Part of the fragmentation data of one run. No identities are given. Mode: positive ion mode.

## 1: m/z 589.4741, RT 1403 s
# mz	rel. int.
81.069	13
95.086	11
107.084	11
119.084	11
121.099	15
123.116	11
131.087	10
133.100	9
145.099	12
147.116	20
149.130	11
161.131	27
175.144	14
187.146	8
205.161	8
211.146	13
225.161	13
233.155	9
243.167	16
247.171	11
257.222	13
267.217	11
285.218	24
303.229	100
304.232	21
539.432	15
557.458	33
558.464	18

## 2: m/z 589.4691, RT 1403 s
# mz	rel. int.
81.070	12
93.070	8
95.086	17
105.068	10
107.085	13
109.100	18
119.083	11
123.117	14
135.115	13
137.129	10
147.117	24
153.119	7
161.132	12
173.132	7
175.149	8
189.161	9
201.162	9
225.183	7
243.171	11
247.165	7
257.227	10
267.228	9
285.221	19
303.228	100
304.235	16
539.441	15
557.455	34
558.455	23

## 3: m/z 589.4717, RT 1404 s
# mz	rel. int.
95.087	10
105.066	7
109.100	13
121.103	10
123.120	13
133.096	13
135.117	14
145.101	10
147.115	22
149.132	7
151.108	7
161.133	21
175.146	15
187.148	10
189.158	7
201.160	9
211.151	8
225.164	9
243.174	16
257.229	14
267.208	10
285.218	24
303.232	100
304.233	18
321.243	10
539.455	8
557.450	38
558.453	17

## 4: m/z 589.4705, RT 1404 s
# mz	rel. int.
81.069	14
95.085	15
105.069	9
107.085	9
109.103	15
119.087	9
121.099	9
123.115	12
133.099	11
135.116	13
147.116	22
149.130	13
161.131	26
175.148	23
195.136	11
211.151	10
243.174	17
247.156	9
257.230	13
267.212	12
285.221	28
303.231	100
304.236	18
321.227	13
539.436	18
539.490	11
557.446	26
558.456	17

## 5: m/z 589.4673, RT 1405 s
# mz	rel. int.
93.070	9
95.085	13
97.099	7
105.069	10
107.086	7
109.101	13
119.083	13
121.099	12
123.116	18
133.102	9
135.115	11
145.100	9
147.118	15
149.131	9
161.132	19
167.106	8
175.149	10
187.144	8
225.159	7
243.180	7
257.226	18
285.217	24
286.220	8
303.229	100
304.236	18
539.440	11
557.453	32
558.451	14

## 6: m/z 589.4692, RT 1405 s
# mz	rel. int.
81.068	14
95.085	12
105.069	8
107.085	10
109.101	15
121.099	16
123.115	13
133.100	9
135.114	17
145.102	11
147.115	32
161.130	22
163.143	9
175.150	16
225.161	15
237.217	10
243.171	21
257.223	10
267.206	12
285.218	24
286.220	12
303.229	100
304.229	26
539.447	12
540.450	11
557.452	30
557.536	10
558.460	14

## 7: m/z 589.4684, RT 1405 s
# mz	rel. int.
81.068	9
95.085	11
107.084	10
109.101	14
121.100	22
133.101	15
135.117	13
137.133	10
145.101	7
147.118	18
161.132	20
175.150	16
187.149	7
211.149	8
225.159	10
229.155	8
233.151	8
247.168	9
257.224	14
267.208	18
285.219	23
286.224	8
303.230	100
304.233	28
321.237	9
539.436	13
557.457	42
558.454	14

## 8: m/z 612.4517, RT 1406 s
# mz	rel. int.
175.166	100
307.210	85
557.481	88
610.491	91

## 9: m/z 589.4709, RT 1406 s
# mz	rel. int.
81.071	6
95.084	18
109.102	12
121.100	10
123.119	8
133.102	11
135.118	22
147.115	19
149.130	7
161.131	27
173.131	10
175.150	15
201.159	8
211.143	9
225.165	7
233.147	9
243.170	15
247.170	11
257.227	9
267.207	7
285.217	24
286.217	7
303.229	100
304.237	16
321.237	7
539.449	16
557.450	26
558.471	16

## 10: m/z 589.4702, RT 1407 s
# mz	rel. int.
81.070	9
93.068	8
105.069	7
107.086	8
109.101	13
121.099	12
123.115	9
133.101	13
135.116	11
145.103	7
147.116	11
149.131	10
161.129	24
175.150	7
201.161	8
211.149	7
225.167	8
237.220	7
243.173	9
257.223	12
285.217	20
286.221	7
303.230	100
304.230	18
321.235	12
539.446	11
557.454	29
558.455	13

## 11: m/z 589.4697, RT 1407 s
# mz	rel. int.
95.084	23
107.086	11
109.101	15
121.100	15
123.115	25
133.101	14
135.115	25
137.131	14
145.099	12
147.117	27
149.136	16
161.134	32
175.150	14
195.139	11
211.147	14
225.162	11
243.171	14
247.166	12
257.231	13
267.209	15
285.220	42
303.230	100
304.233	31
321.242	13
511.446	11
539.438	17
557.453	42
558.463	18

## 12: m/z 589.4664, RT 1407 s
# mz	rel. int.
81.070	8
95.085	15
107.086	8
109.103	22
123.115	10
135.117	21
145.100	7
147.117	29
149.131	14
161.132	25
163.145	7
167.103	7
175.144	19
201.168	7
211.144	7
225.161	9
233.152	8
237.219	10
243.180	13
257.218	10
267.207	20
285.222	16
303.229	100
304.236	21
321.238	10
539.435	11
557.450	24
558.449	20

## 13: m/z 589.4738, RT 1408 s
# mz	rel. int.
81.070	11
95.084	12
107.083	11
109.101	8
119.084	8
121.100	15
123.116	13
133.100	11
135.114	11
147.115	14
149.137	7
161.131	25
162.135	8
175.144	15
187.149	10
211.150	11
225.163	13
237.216	10
243.171	8
247.169	10
257.226	8
285.221	23
286.222	7
303.230	100
304.235	26
539.438	12
557.458	32
558.459	14

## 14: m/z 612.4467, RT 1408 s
# mz	rel. int.
120.087	91
425.410	100

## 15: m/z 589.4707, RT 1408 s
# mz	rel. int.
95.085	16
107.086	10
109.101	14
119.086	8
121.101	11
123.115	9
133.103	11
135.118	12
145.100	8
147.118	19
149.131	8
161.132	30
175.146	18
187.146	9
211.142	9
225.159	10
229.158	8
237.212	7
243.174	12
247.160	8
257.220	11
267.208	9
285.219	22
303.231	100
304.232	20
539.435	10
557.454	29
558.447	11

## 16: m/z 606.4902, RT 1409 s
# mz	rel. int.
95.085	8
105.069	8
109.099	10
119.086	5
121.099	7
135.117	9
147.117	11
149.133	6
161.131	12
175.144	11
187.148	8
229.159	6
243.171	12
247.173	6
257.226	11
285.219	27
286.223	6
303.230	100
304.233	22
321.242	8
335.256	5
511.448	6
539.439	19
540.435	8
557.451	83
558.461	40
559.445	7
589.480	6

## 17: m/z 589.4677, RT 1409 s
# mz	rel. int.
81.068	13
95.085	10
105.069	8
107.083	11
109.099	14
119.084	14
121.101	10
123.118	15
135.115	18
147.118	21
149.128	12
161.130	33
163.147	9
175.145	10
187.150	9
195.139	9
211.148	9
225.161	11
229.157	10
243.173	12
257.227	9
267.210	11
285.219	37
303.232	100
304.233	29
539.450	12
557.457	37
558.472	16

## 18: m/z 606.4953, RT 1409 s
# mz	rel. int.
83.084	6
107.086	6
109.099	8
133.102	7
135.117	12
147.117	10
149.128	6
161.130	14
175.152	7
211.144	6
225.162	6
229.157	6
243.179	8
247.164	7
257.220	12
267.212	10
285.221	25
286.226	8
303.229	100
304.232	26
321.238	11
335.256	6
539.437	19
540.444	9
557.449	82
558.455	38
559.464	6
589.493	11

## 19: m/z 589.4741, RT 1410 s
# mz	rel. int.
95.086	12
105.070	8
107.086	7
109.101	10
111.080	7
121.100	16
123.116	13
133.101	15
137.128	8
145.101	10
147.117	15
149.133	7
159.115	7
161.129	30
175.149	10
181.126	7
201.165	8
211.154	8
225.162	7
247.165	10
257.221	16
285.221	17
303.233	100
304.232	19
321.243	15
539.445	12
557.456	27
558.456	12

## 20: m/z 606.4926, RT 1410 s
# mz	rel. int.
109.102	5
119.082	6
121.099	6
123.116	6
145.100	6
147.117	15
161.131	17
175.152	8
187.143	6
211.145	12
229.158	5
243.173	10
257.223	10
267.209	11
285.219	26
286.259	6
303.230	100
304.235	19
317.244	6
321.241	9
335.252	6
539.436	20
540.444	8
557.455	96
558.456	37
559.453	8
559.538	5
589.477	9

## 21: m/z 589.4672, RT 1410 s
# mz	rel. int.
81.070	8
93.069	11
95.085	13
105.066	8
107.085	13
109.100	18
123.115	13
133.101	13
135.115	15
137.130	7
145.105	7
147.116	26
151.113	8
161.130	27
175.150	18
211.145	9
225.163	13
243.178	8
257.224	13
267.215	10
285.219	24
303.229	100
304.233	24
321.241	9
335.253	8
539.438	15
557.456	31
558.454	23

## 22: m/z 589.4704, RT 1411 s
# mz	rel. int.
69.068	6
95.085	14
105.070	8
107.086	10
109.102	8
119.082	6
121.099	11
123.117	9
133.100	13
135.115	13
147.116	20
149.134	7
161.129	26
175.145	8
195.134	6
211.147	9
229.155	8
237.222	7
243.173	8
257.225	9
267.206	12
285.218	16
286.220	6
303.230	100
304.234	19
539.452	11
557.449	32
558.454	16

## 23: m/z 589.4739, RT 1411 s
# mz	rel. int.
81.068	10
95.083	12
107.083	9
109.100	15
121.100	11
123.116	14
133.101	10
135.117	18
145.097	7
147.114	26
159.114	7
161.131	33
163.146	10
175.146	13
181.126	7
225.159	12
237.223	8
243.172	14
247.162	7
257.227	14
267.211	10
285.220	27
286.223	9
303.229	100
304.237	24
539.444	13
557.455	34
558.454	15

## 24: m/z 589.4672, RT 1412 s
# mz	rel. int.
81.071	11
95.084	10
107.084	10
109.101	10
121.101	9
123.115	10
131.085	7
133.102	12
135.114	10
147.115	23
149.135	12
161.129	22
175.149	16
187.155	10
201.160	10
225.160	8
229.150	7
237.221	9
243.171	10
247.169	9
257.228	8
267.210	8
285.216	24
303.231	100
304.235	21
539.469	7
557.448	32
558.465	13

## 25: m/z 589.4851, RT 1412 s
# mz	rel. int.
95.084	18
109.101	25
119.085	13
121.101	11
123.117	11
133.100	14
135.117	14
137.134	12
147.115	28
149.131	10
161.133	36
173.130	9
175.149	21
211.142	13
225.160	17
243.169	22
247.166	12
257.228	12
267.208	15
285.217	34
286.226	10
303.231	100
304.232	24
305.233	10
321.241	11
539.442	21
557.458	49
558.456	27

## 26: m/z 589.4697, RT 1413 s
# mz	rel. int.
95.083	13
105.067	9
109.098	11
121.102	9
123.114	8
131.082	11
133.102	13
135.116	7
137.130	9
145.101	8
147.116	22
149.133	7
161.129	28
175.145	14
187.149	10
201.164	8
243.171	11
247.166	7
257.222	15
261.182	7
267.212	9
285.219	22
303.230	100
304.233	17
321.241	8
539.440	10
557.453	33
558.460	12

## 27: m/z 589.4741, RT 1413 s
# mz	rel. int.
83.085	7
95.086	9
105.071	7
109.098	14
121.099	12
133.099	9
135.116	11
137.130	7
145.103	10
147.116	23
149.133	11
161.130	29
175.149	12
201.160	8
211.151	7
225.168	8
229.156	6
237.221	7
247.164	7
257.222	8
267.211	11
285.222	14
303.229	100
304.231	23
321.263	8
539.437	10
557.449	22
558.447	12

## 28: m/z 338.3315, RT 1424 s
# mz	rel. int.
67.054	16
69.070	45
71.085	45
72.044	16
79.054	12
81.071	35
83.046	15
83.085	100
84.086	17
85.102	17
86.060	25
93.071	24
95.085	54
97.064	29
97.101	92
100.075	21
107.083	20
109.101	34
111.087	15
111.112	45
114.091	55
121.103	21
125.097	23
128.106	18
135.113	34
139.110	18
149.132	17
153.126	21

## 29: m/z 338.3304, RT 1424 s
# mz	rel. int.
67.052	17
69.069	65
71.084	42
81.071	36
83.085	100
85.099	24
93.074	9
95.083	41
97.063	32
97.100	64
98.100	9
100.076	34
107.082	12
109.100	25
111.080	27
111.117	32
114.090	30
121.103	23
123.120	11
125.093	14
128.110	13
135.115	27
139.118	12
142.124	9
149.131	20
156.140	11
198.185	14
303.296	12

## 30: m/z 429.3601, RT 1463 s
# mz	rel. int.
81.069	44
85.102	36
95.089	39
109.100	56
121.101	50
123.156	33
135.115	48
155.107	44
175.109	52
199.148	42
393.341	46
411.230	33
411.356	100
411.403	65
412.346	40

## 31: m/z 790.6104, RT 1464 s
# mz	rel. int.
81.065	9
135.116	10
153.127	50
154.127	9
211.160	4
299.203	5
303.269	4
332.239	4
349.232	24
351.293	4
367.250	26
368.230	5
368.268	8
374.986	4
501.354	100
502.358	23
502.678	4
503.366	9
519.365	22
520.355	9
610.458	4
755.588	23
756.571	8

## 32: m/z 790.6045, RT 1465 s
# mz	rel. int.
109.102	5
135.120	5
153.125	54
229.161	5
299.192	7
317.210	7
331.229	12
331.306	5
349.235	25
350.243	10
352.806	5
367.249	19
368.243	10
501.355	100
501.517	5
502.376	36
519.356	28
520.455	7
755.576	32
756.535	19
757.594	8

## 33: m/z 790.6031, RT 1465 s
# mz	rel. int.
109.096	4
135.113	12
153.126	52
154.133	12
235.765	4
317.212	7
331.225	8
349.237	23
350.233	7
367.247	20
501.352	100
502.354	26
503.363	7
519.368	22
519.507	5
520.374	9
755.584	27
756.604	23
756.708	4
757.615	10

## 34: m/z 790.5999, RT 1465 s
# mz	rel. int.
109.095	4
135.114	14
153.126	54
154.127	10
197.133	4
300.192	4
313.226	4
331.229	17
332.253	4
349.236	26
350.234	5
367.250	13
368.248	7
368.327	5
501.354	100
502.350	39
503.360	9
519.361	22
520.374	14
521.364	4
522.384	4
755.577	37
756.568	20
756.682	6
757.597	5

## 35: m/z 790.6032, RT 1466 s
# mz	rel. int.
91.052	3
93.069	4
135.121	7
153.126	34
165.081	6
271.199	4
299.232	3
317.198	5
331.225	8
331.271	5
349.235	22
350.236	4
367.248	21
368.248	5
501.167	3
501.351	100
501.537	3
502.359	34
503.361	6
519.357	16
520.365	12
520.599	4
521.322	3
622.144	4
755.579	26
755.836	3
756.583	12
757.581	5

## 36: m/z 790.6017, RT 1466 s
# mz	rel. int.
135.114	12
153.126	40
154.130	11
313.214	3
313.274	3
317.203	3
331.228	7
349.233	15
350.236	12
367.246	21
368.245	6
501.351	100
502.356	37
503.366	5
519.361	20
520.369	8
521.351	3
537.419	3
726.947	3
755.575	25
756.596	11
757.614	4

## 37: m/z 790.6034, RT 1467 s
# mz	rel. int.
109.105	3
135.116	6
153.126	46
154.129	3
313.218	4
317.195	2
331.230	8
332.260	4
349.234	24
350.236	5
351.267	3
367.247	15
368.235	3
501.355	100
502.358	36
503.355	5
519.364	21
520.364	8
521.412	3
665.866	3
755.577	31
756.588	15
757.527	2
757.594	6

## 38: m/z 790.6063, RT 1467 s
# mz	rel. int.
107.082	2
135.118	4
153.126	47
154.138	3
251.832	3
271.201	3
281.238	2
299.211	3
313.216	2
313.257	2
317.214	3
331.219	10
332.265	2
349.239	16
350.231	4
367.244	24
368.245	6
405.052	2
501.355	100
502.359	32
502.604	2
503.370	6
519.364	22
520.380	12
755.578	23
756.563	13
757.588	7
758.590	3

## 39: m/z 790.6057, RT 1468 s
# mz	rel. int.
135.114	12
143.085	2
153.127	43
154.125	7
253.183	3
299.197	3
305.203	2
331.219	11
349.237	19
350.241	5
367.244	15
368.245	3
501.355	100
502.355	28
503.342	6
503.418	3
519.368	20
520.364	7
755.581	23
756.571	14
757.591	5

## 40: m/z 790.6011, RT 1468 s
# mz	rel. int.
93.074	2
135.114	9
153.128	40
154.128	4
179.102	3
281.195	2
299.200	6
317.213	4
331.228	9
332.224	3
349.235	17
350.241	6
367.248	20
368.260	3
449.274	2
501.359	100
501.522	3
502.354	38
503.358	4
519.364	25
519.437	8
520.369	6
755.573	32
756.567	20
757.590	6

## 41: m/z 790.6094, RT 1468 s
# mz	rel. int.
69.071	2
135.117	7
153.126	46
154.130	4
154.176	2
317.210	3
331.222	6
331.278	3
349.238	21
350.241	4
350.290	2
367.245	16
368.243	3
501.355	100
502.357	28
503.348	6
519.358	14
519.487	3
520.366	8
755.584	23
756.580	16
757.562	4

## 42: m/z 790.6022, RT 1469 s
# mz	rel. int.
135.117	12
136.124	2
153.125	53
154.130	4
229.161	2
271.206	4
281.187	3
315.235	2
317.210	4
331.225	6
332.225	2
349.235	20
350.244	4
367.243	14
368.294	3
501.355	100
501.566	3
502.357	37
503.347	7
519.365	23
520.360	6
520.440	4
521.384	3
755.580	26
755.702	12
755.786	3
756.577	10
757.575	5

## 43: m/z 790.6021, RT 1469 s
# mz	rel. int.
135.115	10
153.127	45
154.133	4
289.211	2
299.207	3
317.204	4
331.224	11
332.226	2
349.234	30
350.236	5
350.306	3
367.246	19
368.247	4
369.253	2
501.353	100
502.357	27
503.358	4
519.366	23
520.375	14
755.573	31
756.582	17
757.591	3

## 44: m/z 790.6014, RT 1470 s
# mz	rel. int.
135.115	13
153.126	51
154.130	4
271.209	3
299.199	2
313.220	2
317.214	3
331.222	4
332.224	2
349.234	22
350.244	3
367.247	15
368.250	3
393.651	2
501.354	100
502.358	29
503.367	5
519.360	26
520.363	9
521.400	2
755.578	29
756.574	12
757.595	3

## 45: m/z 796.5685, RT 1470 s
# mz	rel. int.
795.567	100
796.578	50

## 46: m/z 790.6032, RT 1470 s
# mz	rel. int.
81.071	2
93.070	2
135.115	6
153.126	38
154.128	4
271.207	2
299.203	4
317.204	5
317.255	3
331.227	6
349.237	22
350.242	3
367.246	15
368.253	3
501.354	100
502.352	33
503.348	4
519.364	16
520.376	6
755.577	26
756.580	15
757.606	4

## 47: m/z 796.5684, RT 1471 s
# mz	rel. int.
135.117	6
451.345	6
514.082	6
541.333	9
796.572	100

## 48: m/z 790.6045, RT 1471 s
# mz	rel. int.
135.114	6
153.126	39
154.129	4
299.199	3
317.213	2
331.225	5
349.237	17
350.236	6
367.246	17
368.250	5
501.354	100
502.355	30
503.355	4
519.365	19
520.363	6
521.376	2
755.578	24
756.579	14
757.590	3

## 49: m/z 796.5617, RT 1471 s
# mz	rel. int.
351.246	6
541.342	7
796.572	100

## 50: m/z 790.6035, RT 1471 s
# mz	rel. int.
81.072	2
93.070	2
135.116	11
153.126	52
154.129	6
253.199	2
317.212	4
331.226	6
332.229	3
349.237	21
350.234	7
367.241	21
368.251	5
501.356	100
502.359	34
503.359	8
519.365	24
520.370	6
520.423	4
755.575	32
756.584	17
757.563	4
757.621	4

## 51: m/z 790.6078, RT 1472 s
# mz	rel. int.
135.119	8
153.126	49
154.127	4
229.150	2
271.212	3
299.197	3
317.218	3
331.224	11
349.235	21
350.235	9
367.246	19
368.248	6
501.353	100
501.537	3
502.355	38
503.367	6
519.367	25
520.360	9
755.576	32
756.589	14
757.589	5

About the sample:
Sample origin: Eremophila metallicorum
Instrument: micrOTOF-Q II
Phylogenetic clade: h12
Material: leaf extract
Setting: eremean
Dataset: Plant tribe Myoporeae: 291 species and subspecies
